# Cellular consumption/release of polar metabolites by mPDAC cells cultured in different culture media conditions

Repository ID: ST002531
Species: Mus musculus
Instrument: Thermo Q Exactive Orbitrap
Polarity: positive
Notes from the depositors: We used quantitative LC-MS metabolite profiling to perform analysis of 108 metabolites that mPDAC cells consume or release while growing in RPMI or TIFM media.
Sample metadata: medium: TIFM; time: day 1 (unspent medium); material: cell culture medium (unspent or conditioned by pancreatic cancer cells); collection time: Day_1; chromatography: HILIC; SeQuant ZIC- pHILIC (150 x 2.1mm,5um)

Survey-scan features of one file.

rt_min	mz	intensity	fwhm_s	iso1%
5.84	137.016	2.1e5	8	-
5.84	98.002	1.4e5	12	-
5.86	137.037	7.5e5	15	-
5.86	212.140	4.4e5	60	-
5.86	241.107	2.5e5	20	-
5.86	173.137	2.0e5	7	-
5.86	224.115	1.3e5	10	-
5.86	93.455	9.4e4	8	-
5.88	137.055	8.3e5	15	-
5.88	137.029	8.2e5	11	-
5.88	183.090	4.2e5	17	-
5.88	274.082	4.0e5	10	-
5.88	227.563	1.9e5	10	-
5.88	256.782	1.7e5	8	-
5.88	784.876	1.6e5	15	-
5.88	85.210	1.6e5	15	-
5.88	98.825	1.5e5	18	-
5.88	245.195	1.3e5	15	-
5.88	73.611	1.2e5	19	-
5.88	85.187	9.8e4	8	-
5.90	300.084	7.5e5	14	-
5.90	159.505	5.4e5	21	-
5.90	253.124	4.6e5	17	-
5.90	160.025	3.8e5	17	-
5.90	662.503	3.3e5	7	-
5.90	307.152	3.2e5	12	-
5.90	168.088	3.0e5	13	-
5.90	159.447	2.5e5	12	-
5.90	177.000	2.2e5	18	-
5.90	148.118	1.8e5	11	-
5.90	197.556	1.6e5	18	-
5.90	638.339	1.6e5	15	-
5.90	411.559	1.6e5	23	-
5.90	88.810	1.5e5	27	-
5.90	119.962	1.3e5	11	-
5.90	93.019	1.2e5	15	-
5.92	245.127	4.5e5	18	-
5.92	474.382	3.6e5	8	-
5.92	311.041	3.6e5	13	-
5.92	141.060	3.6e5	19	-
